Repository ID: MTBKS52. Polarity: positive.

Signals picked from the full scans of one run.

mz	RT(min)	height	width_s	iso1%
114.983	6.54	1.1e1	3	-
186.960	6.55	9.1e1	9	-
100.509	6.55	1.4e1	5	-
112.961	6.55	1.3e1	5	-
113.013	6.56	1.2e1	6	-
199.985	6.57	1.4e1	3	-
149.947	6.58	1.3e1	3	-
101.010	6.58	4.1e0	4	-
184.971	6.60	2.1e1	5	-
139.991	6.60	1.1e1	4	-
159.979	6.61	1.7e1	4	-
140.953	6.61	1.0e1	4	-
147.963	6.62	1.2e1	4	-
128.955	6.63	4.6e1	15	-
550.288	6.63	1.7e1	4	-
156.966	6.64	2.8e1	6	-
143.052	6.66	8.1e0	5	-
160.977	6.66	6.1e0	8	-
114.976	6.67	1.4e1	3	-
102.505	6.67	6.1e0	6	-
172.970	6.69	1.3e1	5	-
171.134	6.70	6.1e0	3	-
804.289	6.70	3.0e0	3	-
172.981	6.71	1.4e1	6	-
141.959	6.71	5.7e1	4	-
159.962	6.72	3.0e1	7	-
100.512	6.72	1.9e1	5	-
223.986	6.76	1.1e1	4	-
139.995	6.76	9.1e0	4	-
141.962	6.76	4.9e1	4	-
156.966	6.76	2.9e1	9	-
112.016	6.80	6.5e1	20	-
110.014	6.80	3.2e1	3	-
904.200	6.81	3.0e0	5	-
113.966	6.82	6.0e1	14	-
139.024	6.82	1.1e1	3	-
282.902	6.82	6.1e0	3	-
144.980	6.82	6.1e0	7	-
100.507	6.82	1.8e1	10	-
117.935	6.82	1.0e1	10	-
147.043	6.82	7.1e0	3	-
115.964	6.83	9.4e0	6	-
139.995	6.84	9.1e0	6	-
101.086	6.85	5.7e0	8	-
110.020	6.86	4.5e1	8	-
141.963	6.87	4.8e1	4	-
111.516	6.87	1.9e1	10	-
169.983	6.87	2.1e1	4	-
110.523	6.87	1.1e1	4	-
102.096	6.89	3.0e0	3	-
130.011	6.90	1.7e1	3	-
143.955	6.90	1.3e1	6	-
271.187	6.92	6.1e1	3	-
111.519	6.92	2.1e1	8	-
101.047	6.92	8.1e0	6	-
128.949	6.93	3.7e1	6	-
102.022	6.93	2.0e1	4	-
155.004	6.93	1.4e1	4	-
165.985	6.95	1.0e1	4	-
114.967	6.96	1.3e1	2	-
303.858	6.96	1.1e1	4	-
170.971	6.96	3.0e0	5	-
157.043	6.97	5.1e0	5	-
139.028	6.99	1.2e1	3	-
157.996	7.00	2.5e1	4	-
113.015	7.00	1.6e1	6	-
128.970	7.03	2.1e1	5	-
143.042	7.03	7.1e0	3	-
141.960	7.04	5.9e1	4	-
102.010	7.04	1.1e1	4	-
110.521	7.07	6.1e0	5	-
110.017	7.08	4.2e1	9	-
131.971	7.08	4.6e0	4	-
141.003	7.11	8.1e0	6	-
128.945	7.12	3.4e1	12	-
111.987	7.13	1.5e1	6	-
234.943	7.13	7.1e0	7	-
154.005	7.14	3.0e0	2	-
141.962	7.15	6.4e1	8	-
139.022	7.15	1.4e1	3	-
143.952	7.15	1.0e1	5	-
112.515	7.15	8.1e0	4	-
126.968	7.16	9.6e0	3	-
110.516	7.16	7.8e0	5	-
102.040	7.16	7.8e0	3	-
112.015	7.20	6.5e1	24	-
158.002	7.20	3.0e1	6	-
126.953	7.20	5.2e0	3	-
154.980	7.21	1.9e1	3	-
184.978	7.22	3.0e1	8	-
303.880	7.22	1.8e1	7	-
111.978	7.22	1.7e1	5	-
113.967	7.24	4.7e1	5	-
128.954	7.24	4.6e1	6	-
140.005	7.24	9.1e0	5	-
139.038	7.24	7.5e0	5	-
160.979	7.26	6.6e0	5	-
100.013	7.26	4.1e0	4	-
101.044	7.29	9.1e0	7	-
141.961	7.30	5.8e1	5	-
